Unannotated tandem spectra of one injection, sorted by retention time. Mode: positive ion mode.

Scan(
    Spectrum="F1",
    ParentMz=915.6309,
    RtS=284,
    peaks={337.2509: 24.6, 338.2563: 6.3, 412.2820: 100.0, 413.2864: 30.8, 414.2971: 26.3, 415.3035: 7.3, 430.2937: 62.8, 431.2959: 18.8, 432.3059: 9.3, 448.3045: 17.4, 449.3069: 5.1, 466.3151: 13.6, 472.3029: 6.5, 488.2966: 5.7}
)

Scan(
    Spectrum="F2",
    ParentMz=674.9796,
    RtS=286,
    peaks={158.0774: 8.9, 201.1628: 10.9, 228.1978: 7.6, 321.2565: 5.8, 339.2709: 18.9, 412.2803: 6.4, 414.2991: 100.0, 415.3012: 26.4, 428.2759: 7.0, 430.2877: 11.5, 431.2934: 5.9, 432.3120: 19.5, 433.3183: 6.1, 450.3172: 5.9}
)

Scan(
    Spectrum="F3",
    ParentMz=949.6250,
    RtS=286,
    peaks={337.2488: 6.4, 412.2838: 31.2, 413.2878: 9.5, 430.2942: 37.5, 431.2947: 8.5, 448.3038: 14.0, 449.3101: 6.3, 464.2819: 100.0, 465.2852: 31.2, 466.3144: 33.4, 467.3152: 8.3, 482.2903: 10.7, 488.2958: 11.5, 500.3022: 5.7}
)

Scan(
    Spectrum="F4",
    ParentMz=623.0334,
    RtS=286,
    peaks={289.9425: 9.0, 329.9618: 5.8, 331.9517: 13.4, 351.9607: 9.8, 393.9697: 24.1, 413.9755: 13.4, 415.9725: 14.8, 455.9850: 18.7, 475.9947: 19.2, 477.9892: 36.8, 540.0056: 91.7, 541.0052: 14.4, 558.0137: 29.0, 623.0322: 100.0}
)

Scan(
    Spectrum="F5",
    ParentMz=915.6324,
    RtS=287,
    peaks={319.2428: 9.4, 337.2501: 21.9, 338.2550: 7.3, 412.2810: 100.0, 413.2872: 25.5, 414.2949: 11.0, 428.2740: 5.2, 430.2107: 4.8, 430.2975: 47.7, 431.2962: 13.1, 432.3116: 5.8, 448.3066: 16.5, 464.2874: 11.7, 466.3176: 12.6}
)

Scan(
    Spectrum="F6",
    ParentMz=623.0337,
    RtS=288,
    peaks={289.9454: 5.8, 331.9508: 10.9, 333.9474: 5.5, 351.9597: 9.4, 393.9708: 20.4, 413.9734: 12.0, 415.9757: 11.5, 455.9858: 17.6, 475.9945: 25.0, 477.9888: 40.0, 540.0066: 97.1, 541.0098: 10.9, 558.0162: 36.0, 623.0330: 100.0}
)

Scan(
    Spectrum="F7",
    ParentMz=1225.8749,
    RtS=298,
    peaks={355.2613: 39.5, 356.2653: 10.6, 373.2716: 100.0, 374.2746: 24.7, 375.2784: 3.2, 391.2826: 8.5, 392.2867: 2.1, 781.5633: 3.0, 799.5756: 9.5, 800.5751: 4.8, 817.5823: 34.9, 818.5851: 18.2, 819.5897: 5.2}
)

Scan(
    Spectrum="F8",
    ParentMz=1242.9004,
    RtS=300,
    peaks={355.2630: 36.8, 373.2707: 100.0, 374.2690: 27.9, 378.3124: 28.4, 391.2848: 13.5, 414.3001: 23.9, 426.3196: 95.4, 427.2820: 15.6, 427.3204: 41.7, 431.2743: 16.4, 432.3074: 21.0, 472.3124: 16.3, 817.5920: 55.5, 818.5665: 19.3}
)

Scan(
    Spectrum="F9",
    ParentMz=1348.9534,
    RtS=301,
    peaks={414.2981: 54.7, 415.3013: 15.0, 416.3066: 2.3, 432.3088: 100.0, 433.3126: 28.8, 434.3147: 4.3, 450.3194: 64.3, 451.3228: 18.8, 452.3276: 2.9, 899.6353: 32.3, 900.6392: 19.7, 901.6441: 5.5}
)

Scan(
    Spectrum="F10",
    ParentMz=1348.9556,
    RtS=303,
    peaks={414.2980: 45.4, 415.3029: 11.9, 432.3090: 100.0, 433.3125: 28.7, 434.3152: 4.4, 450.3192: 40.1, 451.3237: 11.0, 881.6268: 2.7, 899.6364: 24.2, 900.6410: 14.1, 901.6445: 4.0}
)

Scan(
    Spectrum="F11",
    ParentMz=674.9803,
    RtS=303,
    peaks={158.0817: 5.0, 201.1621: 4.3, 238.1444: 3.3, 321.2555: 4.4, 339.2661: 14.2, 340.2692: 3.3, 381.3090: 3.8, 399.3211: 2.8, 414.2983: 100.0, 415.3014: 31.4, 416.3069: 4.5, 432.3086: 43.1, 433.3136: 13.7, 434.3173: 2.9}
)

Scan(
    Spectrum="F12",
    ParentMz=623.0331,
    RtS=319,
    peaks={331.9515: 13.4, 351.9600: 8.9, 353.9552: 7.3, 393.9687: 24.6, 413.9781: 16.6, 415.9731: 13.8, 455.9906: 18.3, 457.9841: 7.5, 475.9932: 23.8, 477.9895: 40.5, 540.0052: 100.0, 541.0092: 12.4, 558.0160: 30.3, 623.0280: 95.6}
)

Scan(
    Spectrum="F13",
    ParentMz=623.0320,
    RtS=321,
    peaks={199.0212: 12.4, 289.9439: 10.2, 331.9533: 11.3, 351.9603: 9.9, 393.9697: 23.7, 413.9712: 11.3, 415.9727: 17.3, 455.9871: 19.6, 475.9902: 21.3, 477.9903: 41.0, 540.0059: 100.0, 541.0034: 12.0, 558.0175: 34.1, 623.0301: 96.5}
)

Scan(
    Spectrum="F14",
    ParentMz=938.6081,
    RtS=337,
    peaks={104.1060: 17.4, 369.2743: 3.7, 387.2873: 3.3, 457.2300: 40.1, 458.2332: 8.4, 494.3224: 3.1, 516.1595: 2.6, 516.3050: 100.0, 517.3098: 29.5, 518.3137: 5.9}
)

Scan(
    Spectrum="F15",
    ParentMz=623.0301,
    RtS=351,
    peaks={269.9366: 6.8, 331.9576: 12.4, 351.9659: 8.5, 373.9614: 7.1, 393.9697: 31.7, 413.9757: 13.0, 415.9765: 12.9, 455.9864: 19.1, 475.9890: 23.0, 477.9854: 32.2, 540.0056: 100.0, 541.0032: 15.8, 558.0178: 26.3, 623.0344: 90.7}
)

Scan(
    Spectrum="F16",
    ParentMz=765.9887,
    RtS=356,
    peaks={104.1055: 51.5, 184.0717: 53.1, 459.2475: 47.7, 460.2430: 7.2, 478.3246: 6.2, 485.2615: 4.8, 496.3366: 41.3, 497.3367: 7.2, 518.2109: 5.7, 518.3206: 100.0, 519.2530: 5.6, 519.3233: 25.7, 522.3531: 12.6, 544.3364: 8.6}
)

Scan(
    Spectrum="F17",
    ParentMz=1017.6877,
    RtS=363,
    peaks={104.1053: 23.0, 105.1073: 2.2, 184.0723: 51.8, 185.0749: 3.5, 478.3274: 5.1, 496.3374: 91.8, 497.3409: 25.8, 498.3390: 3.0, 504.3459: 5.3, 522.3533: 100.0, 523.3560: 31.5, 524.3593: 4.7, 544.3366: 4.0, 1017.6931: 13.1}
)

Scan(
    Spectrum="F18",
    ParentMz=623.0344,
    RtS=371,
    peaks={331.9559: 15.3, 351.9603: 7.6, 393.9699: 22.4, 413.9749: 13.2, 415.9716: 14.9, 455.9916: 22.7, 457.9760: 6.0, 475.9938: 17.6, 477.9882: 38.0, 478.9747: 5.7, 540.0062: 85.6, 541.0129: 13.1, 558.0172: 29.7, 623.0312: 100.0}
)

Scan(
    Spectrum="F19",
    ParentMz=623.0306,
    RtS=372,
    peaks={283.0147: 7.8, 287.9458: 8.0, 331.9517: 18.1, 351.9570: 8.0, 393.9622: 19.1, 413.9744: 14.1, 415.9742: 15.0, 455.9864: 17.7, 475.9932: 24.0, 477.9862: 43.2, 540.0044: 100.0, 541.0157: 10.6, 558.0143: 28.7, 623.0336: 96.3}
)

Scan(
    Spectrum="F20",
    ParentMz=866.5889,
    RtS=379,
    peaks={104.1052: 3.1, 146.9801: 24.3, 341.3034: 16.2, 342.3058: 3.3, 459.2448: 3.5, 485.2671: 2.1, 487.2785: 68.1, 488.2835: 15.5, 489.2878: 2.2, 518.3169: 3.6, 544.3373: 2.4, 546.3512: 100.0, 547.3544: 24.7, 548.3607: 5.8}
)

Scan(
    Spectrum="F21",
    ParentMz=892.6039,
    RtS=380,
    peaks={104.1064: 2.1, 146.9799: 23.8, 341.3052: 14.1, 342.3030: 2.1, 485.2668: 2.6, 487.2791: 61.4, 488.2771: 15.2, 489.2824: 2.9, 544.3345: 3.4, 546.3513: 100.0, 547.3529: 29.3, 548.3574: 4.6}
)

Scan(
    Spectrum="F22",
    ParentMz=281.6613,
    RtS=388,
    peaks={104.1074: 22.6, 105.1092: 7.6, 125.0027: 8.1, 131.0015: 8.7, 149.0088: 15.6, 150.0405: 6.3, 167.0219: 10.3, 184.0722: 100.0, 190.9632: 17.0, 216.9766: 26.4, 228.9793: 32.1, 240.0935: 10.5, 246.9896: 12.5, 258.0425: 11.4}
)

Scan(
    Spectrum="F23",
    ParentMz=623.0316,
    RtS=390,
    peaks={165.0886: 31.5, 331.9511: 13.4, 393.9707: 24.3, 413.9756: 12.6, 415.9712: 12.5, 445.3683: 8.3, 455.9869: 23.8, 457.9791: 8.7, 475.9964: 18.4, 477.9870: 32.9, 540.0072: 89.3, 541.0101: 15.8, 558.0151: 30.2, 623.0306: 100.0}
)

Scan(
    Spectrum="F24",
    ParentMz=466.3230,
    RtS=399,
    peaks={102.0909: 14.1, 145.1056: 9.8, 199.1516: 8.2, 211.1441: 8.1, 294.3124: 100.0, 295.3187: 17.7, 311.2951: 51.9, 312.2834: 10.4, 312.3215: 17.0, 328.3219: 13.7, 337.2523: 14.2, 368.3485: 93.9, 369.3528: 25.9, 412.2866: 17.4}
)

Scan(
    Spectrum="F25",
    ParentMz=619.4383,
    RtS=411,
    peaks={165.0902: 83.8, 184.0734: 11.7, 331.9544: 4.8, 333.2434: 4.1, 393.9635: 5.3, 413.9786: 9.2, 415.9690: 4.9, 455.9858: 8.7, 475.9978: 7.7, 477.9845: 15.3, 540.0033: 38.3, 541.0031: 3.6, 558.0106: 14.7, 619.4376: 100.0}
)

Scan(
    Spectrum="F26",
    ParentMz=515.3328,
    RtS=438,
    peaks={104.1079: 6.2, 146.9803: 4.5, 256.2558: 3.2, 308.3335: 4.2, 313.2723: 6.6, 319.2364: 2.8, 337.2571: 4.8, 341.3018: 4.0, 354.3401: 4.9, 369.2190: 3.6, 457.2284: 2.8, 459.2001: 4.4, 459.2485: 13.8, 515.3323: 100.0}
)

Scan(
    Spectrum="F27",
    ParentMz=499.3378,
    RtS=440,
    peaks={104.1110: 9.0, 124.9994: 4.5, 147.1103: 2.6, 184.0731: 100.0, 185.0588: 5.1, 185.0812: 9.5, 341.3086: 3.1, 365.2766: 2.8, 375.2096: 2.6, 455.3386: 4.4, 480.3793: 2.7, 496.3256: 5.7, 497.3520: 3.9, 499.3372: 62.9}
)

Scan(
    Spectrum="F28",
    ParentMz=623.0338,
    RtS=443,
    peaks={289.9427: 11.0, 311.9338: 9.4, 331.9529: 23.6, 393.9694: 31.2, 413.9784: 26.4, 415.9692: 13.8, 455.9896: 24.2, 457.9767: 9.3, 475.9934: 26.7, 477.9910: 45.5, 540.0037: 91.0, 541.0134: 12.7, 558.0187: 37.7, 623.0328: 100.0}
)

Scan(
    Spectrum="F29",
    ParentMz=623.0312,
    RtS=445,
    peaks={289.9465: 10.5, 331.9536: 20.2, 353.9575: 9.3, 393.9662: 25.6, 413.9785: 15.3, 415.9638: 9.2, 455.9862: 19.2, 457.9825: 9.1, 475.9853: 21.4, 477.9899: 41.0, 540.0042: 100.0, 541.0019: 11.4, 558.0139: 31.2, 623.0346: 94.5}
)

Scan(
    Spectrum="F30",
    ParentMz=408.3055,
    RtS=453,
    peaks={108.0390: 13.1, 113.0006: 11.5, 122.0579: 10.3, 150.0861: 14.8, 178.1189: 31.4, 184.0750: 22.8, 192.1334: 12.3, 206.1490: 9.1, 248.1647: 10.3, 250.1720: 100.0, 251.1701: 15.2, 264.2650: 15.8, 266.1696: 64.9, 267.1705: 10.1}
)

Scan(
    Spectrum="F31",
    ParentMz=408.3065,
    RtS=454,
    peaks={108.0416: 8.9, 136.0753: 12.9, 150.0896: 15.9, 164.1027: 19.7, 178.1118: 22.8, 192.1313: 19.5, 206.1480: 21.0, 221.1673: 8.0, 248.1587: 9.6, 250.1765: 100.0, 251.1824: 10.8, 266.1715: 47.3, 339.2200: 9.9, 357.2284: 9.0}
)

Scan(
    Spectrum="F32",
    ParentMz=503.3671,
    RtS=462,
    peaks={108.0389: 5.1, 125.1091: 5.3, 135.0071: 6.5, 211.0891: 5.5, 227.1304: 7.7, 313.2784: 5.8, 342.3164: 6.2, 377.2494: 5.5, 402.3006: 5.1, 485.3008: 5.6, 485.3561: 19.6, 486.3614: 16.3, 501.3362: 7.7, 503.3709: 100.0}
)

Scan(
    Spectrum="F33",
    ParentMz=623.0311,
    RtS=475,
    peaks={289.9413: 9.8, 351.9636: 10.6, 393.9719: 27.2, 413.9723: 14.9, 415.9646: 14.4, 455.9864: 16.3, 457.9821: 10.7, 475.9903: 21.0, 477.9900: 44.3, 539.9368: 13.6, 540.0045: 100.0, 541.0054: 14.0, 558.0173: 30.8, 623.0350: 96.1}
)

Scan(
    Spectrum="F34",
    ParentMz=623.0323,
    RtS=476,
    peaks={331.9555: 16.5, 351.9626: 13.3, 393.9499: 11.9, 395.9626: 8.7, 413.9749: 14.4, 415.9608: 12.6, 455.9893: 14.9, 457.9942: 7.7, 475.9894: 15.1, 477.9793: 28.7, 540.0045: 87.5, 541.0040: 12.2, 558.0137: 23.8, 623.0310: 100.0}
)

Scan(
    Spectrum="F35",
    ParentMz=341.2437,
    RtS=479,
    peaks={104.1032: 5.5, 107.0818: 5.0, 159.1213: 6.6, 184.0669: 10.9, 236.2111: 6.5, 264.2653: 13.1, 265.2642: 6.4, 283.2525: 5.7, 322.2554: 100.0, 323.2031: 7.6, 323.2515: 27.5, 324.2451: 11.0}
)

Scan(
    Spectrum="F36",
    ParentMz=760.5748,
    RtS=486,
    peaks={144.0639: 8.4, 184.0723: 100.0, 199.1502: 9.5, 227.1409: 14.6, 227.1801: 8.3, 319.2442: 24.1, 320.2504: 9.7, 337.2491: 36.8, 338.2608: 15.2, 339.2558: 8.4, 424.2814: 37.3, 442.2923: 22.0, 706.5076: 9.8, 706.5435: 10.7}
)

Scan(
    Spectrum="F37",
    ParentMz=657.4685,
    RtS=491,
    peaks={114.0613: 6.8, 210.0629: 7.1, 357.2061: 9.0, 375.0905: 7.0, 375.1569: 8.7, 375.2127: 47.4, 376.2151: 22.5, 377.2040: 9.8, 377.2469: 10.1, 471.3282: 5.9, 639.4761: 9.7, 640.4086: 7.1, 655.4523: 43.3, 657.4666: 100.0}
)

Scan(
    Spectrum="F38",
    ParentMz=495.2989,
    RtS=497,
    peaks={104.1049: 4.1, 124.9980: 4.1, 158.9372: 2.2, 183.0098: 2.1, 184.0734: 25.3, 185.0796: 3.4, 226.2453: 2.1, 236.2354: 2.8, 360.3301: 4.3, 362.3334: 2.3, 381.3561: 3.1, 495.2961: 100.0}
)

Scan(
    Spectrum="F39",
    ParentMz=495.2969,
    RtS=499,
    peaks={104.0985: 7.6, 105.1100: 5.6, 121.1049: 4.4, 158.1507: 8.8, 158.9632: 4.4, 173.1018: 4.2, 184.0714: 68.9, 313.2738: 4.4, 360.3207: 6.8, 382.3583: 6.2, 495.2961: 100.0}
)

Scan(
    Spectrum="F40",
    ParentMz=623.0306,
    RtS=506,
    peaks={331.9529: 20.2, 351.9560: 19.3, 393.9687: 43.2, 395.9707: 9.6, 413.9771: 24.9, 415.9673: 21.8, 455.9892: 33.2, 457.9677: 10.2, 475.9958: 31.6, 477.9815: 44.8, 540.0043: 100.0, 541.0063: 19.9, 558.0181: 38.1, 623.0308: 99.9}
)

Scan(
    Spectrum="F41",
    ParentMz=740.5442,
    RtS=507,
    peaks={110.0192: 13.4, 200.9534: 7.1, 348.2469: 5.9, 366.2597: 8.4, 397.2722: 8.9, 415.2788: 7.5, 440.3106: 5.2, 466.2915: 6.9, 484.3012: 100.0, 485.3085: 25.6, 559.4846: 3.8, 722.5159: 3.8, 738.5477: 26.9, 740.5397: 76.4}
)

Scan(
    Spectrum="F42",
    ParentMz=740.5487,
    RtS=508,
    peaks={110.0205: 14.6, 200.9500: 7.0, 366.2580: 12.3, 397.2759: 16.7, 398.2756: 7.7, 415.2836: 6.2, 440.2873: 5.9, 440.3129: 7.7, 484.3035: 99.2, 485.3093: 37.4, 502.3173: 5.5, 738.4012: 6.3, 738.5398: 64.1, 740.5477: 100.0}
)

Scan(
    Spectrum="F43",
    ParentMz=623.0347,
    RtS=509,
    peaks={331.9516: 12.0, 351.9655: 11.1, 352.9473: 8.0, 393.9716: 23.5, 413.9783: 16.4, 415.9733: 12.4, 455.9857: 17.4, 475.9958: 32.4, 477.9362: 10.5, 477.9921: 39.2, 540.0087: 100.0, 541.0090: 7.1, 558.0123: 29.8, 623.0350: 79.9}
)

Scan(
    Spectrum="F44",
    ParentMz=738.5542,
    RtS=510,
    peaks={110.0235: 9.0, 200.9529: 8.7, 216.9246: 3.9, 226.9469: 7.7, 366.2532: 3.0, 397.2690: 6.4, 415.2770: 10.1, 440.3121: 4.6, 466.3005: 5.2, 484.1827: 3.6, 484.3055: 35.9, 485.3085: 13.3, 558.4849: 5.8, 738.5476: 100.0}
)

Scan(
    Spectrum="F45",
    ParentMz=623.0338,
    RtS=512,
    peaks={204.9736: 9.4, 331.9434: 12.9, 351.9586: 12.1, 393.9672: 22.7, 413.9672: 10.6, 415.9699: 12.2, 416.9562: 9.0, 455.9626: 11.3, 475.9972: 28.4, 477.9780: 29.9, 478.9744: 9.0, 540.0083: 100.0, 558.0094: 32.0, 623.0321: 84.9}
)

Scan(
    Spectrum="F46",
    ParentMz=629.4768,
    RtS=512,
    peaks={110.0466: 6.9, 146.9778: 12.5, 158.9470: 6.1, 226.9491: 8.4, 261.1504: 8.0, 303.2407: 6.1, 349.1891: 14.4, 349.2356: 49.8, 350.2264: 10.3, 472.5515: 6.5, 614.2337: 6.2, 627.3444: 9.0, 627.4731: 10.3, 629.4762: 100.0}
)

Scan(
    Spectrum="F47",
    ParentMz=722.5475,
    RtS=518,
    peaks={158.9665: 3.9, 176.1559: 3.4, 184.0317: 3.3, 184.0712: 54.8, 185.0738: 4.8, 200.9549: 7.6, 216.9272: 6.5, 226.9506: 11.7, 244.9767: 9.5, 468.2548: 6.2, 540.4875: 5.3, 653.4305: 3.4, 666.5001: 3.8, 722.5501: 100.0}
)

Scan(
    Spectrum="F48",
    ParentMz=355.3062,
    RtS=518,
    peaks={143.0661: 4.0, 171.1010: 4.8, 355.3110: 100.0}
)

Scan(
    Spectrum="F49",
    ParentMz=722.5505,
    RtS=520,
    peaks={135.0022: 4.2, 184.0735: 64.1, 184.8813: 4.1, 200.9514: 9.0, 216.9257: 8.2, 226.9565: 5.9, 244.9863: 7.3, 310.9199: 5.4, 320.8482: 5.3, 373.2299: 4.1, 663.3925: 4.3, 719.5594: 4.1, 720.5169: 5.2, 722.5554: 100.0}
)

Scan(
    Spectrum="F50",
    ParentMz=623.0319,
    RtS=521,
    peaks={158.9616: 10.4, 289.9321: 11.5, 351.9567: 16.1, 393.9707: 23.5, 413.9659: 14.3, 415.9707: 16.7, 455.9794: 23.3, 475.9870: 20.1, 477.9885: 45.1, 540.0063: 100.0, 541.0002: 12.8, 556.4566: 11.0, 558.0203: 21.5, 623.0370: 75.9}
)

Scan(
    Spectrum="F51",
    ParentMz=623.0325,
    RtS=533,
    peaks={125.9898: 12.7, 204.9754: 10.9, 226.9472: 20.9, 331.9502: 18.8, 351.9657: 9.5, 393.9734: 16.8, 413.9774: 14.0, 455.9937: 14.0, 475.9911: 18.1, 477.9861: 49.5, 485.3577: 12.0, 540.0040: 100.0, 558.0223: 27.9, 623.0300: 69.1}
)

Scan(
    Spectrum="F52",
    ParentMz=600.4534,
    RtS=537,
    peaks={158.9661: 9.7, 200.9517: 13.6, 201.9578: 4.6, 226.9498: 6.1, 294.9321: 4.1, 312.2899: 5.5, 319.2262: 4.7, 320.2184: 5.2, 352.8133: 4.6, 465.2231: 4.0, 532.3174: 5.9, 532.4655: 100.0, 533.4675: 57.5, 534.4698: 7.3}
)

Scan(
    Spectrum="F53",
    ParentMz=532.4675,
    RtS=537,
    peaks={116.9775: 1.3, 158.9616: 6.2, 162.0224: 1.3, 190.9205: 1.8, 192.9149: 1.9, 200.9490: 5.1, 226.9527: 2.1, 258.9857: 1.2, 354.8228: 1.5, 418.2435: 1.4, 529.5524: 1.4, 530.4195: 1.7, 530.5165: 1.2, 532.4659: 100.0}
)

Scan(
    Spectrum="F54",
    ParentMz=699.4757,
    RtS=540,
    peaks={135.0048: 11.1, 158.9627: 18.6, 184.0726: 11.4, 200.9492: 12.3, 216.9197: 9.1, 226.9522: 64.5, 289.1470: 9.5, 415.2504: 9.9, 428.3331: 9.5, 631.3889: 10.0, 631.4918: 100.0, 632.4957: 44.8, 633.4966: 8.0, 697.5139: 18.6}
)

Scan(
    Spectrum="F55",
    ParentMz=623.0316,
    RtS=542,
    peaks={216.9221: 29.9, 226.9497: 36.7, 257.0990: 35.5, 351.9627: 25.9, 393.9665: 35.4, 413.9794: 24.6, 415.9742: 26.1, 475.9961: 21.9, 477.9887: 61.5, 540.0060: 92.6, 541.0169: 34.6, 558.0087: 47.1, 558.4862: 30.0, 623.0271: 100.0}
)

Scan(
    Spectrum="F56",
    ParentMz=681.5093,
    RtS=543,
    peaks={119.0843: 9.2, 184.0771: 7.4, 193.0825: 7.1, 201.9584: 8.1, 216.9244: 15.6, 226.9477: 9.0, 272.0353: 11.8, 301.1587: 9.1, 343.2214: 7.5, 397.2395: 7.5, 399.2409: 24.4, 401.2652: 11.6, 679.4954: 17.6, 681.5126: 100.0}
)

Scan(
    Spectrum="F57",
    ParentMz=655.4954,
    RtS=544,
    peaks={193.0864: 32.0, 200.9482: 22.3, 216.9241: 15.3, 226.9514: 17.0, 233.1121: 9.8, 319.2174: 11.9, 339.2838: 19.2, 371.1992: 12.6, 373.2332: 100.0, 374.2417: 25.0, 375.2501: 18.6, 584.4915: 17.4, 585.5013: 23.4, 653.4498: 13.1}
)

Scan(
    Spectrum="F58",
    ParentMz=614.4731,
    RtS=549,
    peaks={135.0020: 4.9, 216.9195: 7.4, 226.9494: 5.2, 284.2722: 3.7, 319.2152: 5.9, 321.2415: 3.4, 333.2432: 3.4, 546.3636: 7.6, 546.4876: 100.0, 547.3832: 5.1, 547.4875: 36.0, 547.5708: 3.3, 548.4974: 9.3, 612.5093: 4.1}
)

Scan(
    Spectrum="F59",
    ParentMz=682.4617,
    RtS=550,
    peaks={134.0186: 4.5, 200.9532: 7.9, 216.9070: 4.0, 216.9280: 4.5, 226.9493: 6.2, 379.2101: 4.3, 399.2442: 5.7, 546.3202: 4.2, 546.3916: 5.7, 546.4840: 100.0, 547.4912: 31.2, 548.4828: 11.5, 679.4617: 9.8, 680.4977: 4.8}
)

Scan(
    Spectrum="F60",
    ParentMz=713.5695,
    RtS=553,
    peaks={121.1123: 6.4, 188.1445: 5.4, 213.1531: 5.3, 213.1756: 6.4, 228.0358: 7.0, 263.1271: 6.5, 286.0984: 6.6, 295.1694: 6.4, 327.2326: 6.7, 381.2477: 7.0, 669.3575: 5.3, 711.4915: 10.8, 711.5433: 5.3, 713.5704: 100.0}
)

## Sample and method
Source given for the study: animalia
Mass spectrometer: maXis
Preparation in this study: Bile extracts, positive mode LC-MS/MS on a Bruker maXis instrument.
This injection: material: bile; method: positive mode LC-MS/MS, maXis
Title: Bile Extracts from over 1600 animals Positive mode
